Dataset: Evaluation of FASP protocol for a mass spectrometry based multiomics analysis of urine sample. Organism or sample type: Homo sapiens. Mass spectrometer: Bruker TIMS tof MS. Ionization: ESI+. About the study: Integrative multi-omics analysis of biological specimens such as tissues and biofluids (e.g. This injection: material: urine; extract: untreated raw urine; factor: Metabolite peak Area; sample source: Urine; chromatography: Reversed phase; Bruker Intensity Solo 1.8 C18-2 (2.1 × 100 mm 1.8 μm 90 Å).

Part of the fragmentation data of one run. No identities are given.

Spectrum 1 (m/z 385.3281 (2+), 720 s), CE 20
236.2328 = 100
110.1058 = 85
42.0419 = 82
221.0459 = 80
246.9992 = 72
184.0704 = 64
264.2628 = 62
253.1953 = 61
185.0725 = 59
202.1638 = 54

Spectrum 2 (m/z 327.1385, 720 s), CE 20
45.0334 = 100
159.1148 = 32
161.0919 = 27
140.1135 = 22
231.0319 = 19
44.8636 = 5
54.5770 = 5
64.2474 = 5
74.2965 = 5
106.5102 = 5

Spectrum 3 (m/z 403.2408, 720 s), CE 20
403.2394 = 100
55.0204 = 92
61.0407 = 70
130.0496 = 70
184.0701 = 67
120.9495 = 62
187.0785 = 52
154.0584 = 45
305.2227 = 44
327.2151 = 42

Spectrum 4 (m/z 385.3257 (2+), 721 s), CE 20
98.9809 = 100
96.9198 = 77
55.0538 = 73
172.9789 = 73
334.0601 = 73
184.0700 = 71
244.0674 = 67
95.0854 = 62
147.1156 = 56
261.1489 = 52

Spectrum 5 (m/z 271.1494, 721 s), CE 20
141.0506 = 100
243.2479 = 70
44.0502 = 64
70.0640 = 54
81.0688 = 52
41.0458 = 45
98.9840 = 45
43.0538 = 40
254.2417 = 32
44.9647 = 11

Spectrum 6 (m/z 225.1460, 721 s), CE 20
55.0526 = 100
81.0687 = 88
53.0377 = 86
61.0381 = 86
225.1448 = 84
57.2838 = 16
85.9912 = 16
104.2161 = 16
217.6267 = 16
221.6705 = 16

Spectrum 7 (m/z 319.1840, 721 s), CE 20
166.0910 = 100
143.0686 = 93
131.9602 = 80
125.9578 = 73
136.0444 = 71
41.0381 = 69
68.9608 = 69
117.0719 = 69
215.1392 = 69
137.0966 = 68

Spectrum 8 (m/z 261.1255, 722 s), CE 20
261.1283 = 100
105.0682 = 27
159.9668 = 16
56.9407 = 14
141.9564 = 6
102.1295 = 4
147.0737 = 4
215.0376 = 4
228.8105 = 4

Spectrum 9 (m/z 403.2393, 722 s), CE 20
403.2377 = 100
264.2626 = 47
158.0762 = 38
241.1203 = 37
322.1354 = 37
189.0078 = 35
189.0661 = 34
188.0102 = 27
61.0392 = 23
184.0704 = 10

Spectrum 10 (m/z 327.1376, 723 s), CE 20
55.0532 = 100
73.0272 = 79
147.0753 = 70
229.1929 = 68
327.1360 = 49
162.1354 = 42
289.2062 = 28
43.0526 = 19
41.5257 = 17
51.2481 = 17

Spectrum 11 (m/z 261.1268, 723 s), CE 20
111.0774 = 100
261.1303 = 100
161.0936 = 94
162.9684 = 94
220.9825 = 79
55.9370 = 74
113.9383 = 74
149.0586 = 70
148.9878 = 64
244.0507 = 51

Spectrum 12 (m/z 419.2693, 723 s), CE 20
419.2708 = 100
105.0699 = 17
57.0688 = 15
303.2168 = 13
364.1158 = 13
144.0644 = 11
179.0361 = 11
342.0882 = 10
240.9838 = 9
382.1963 = 8
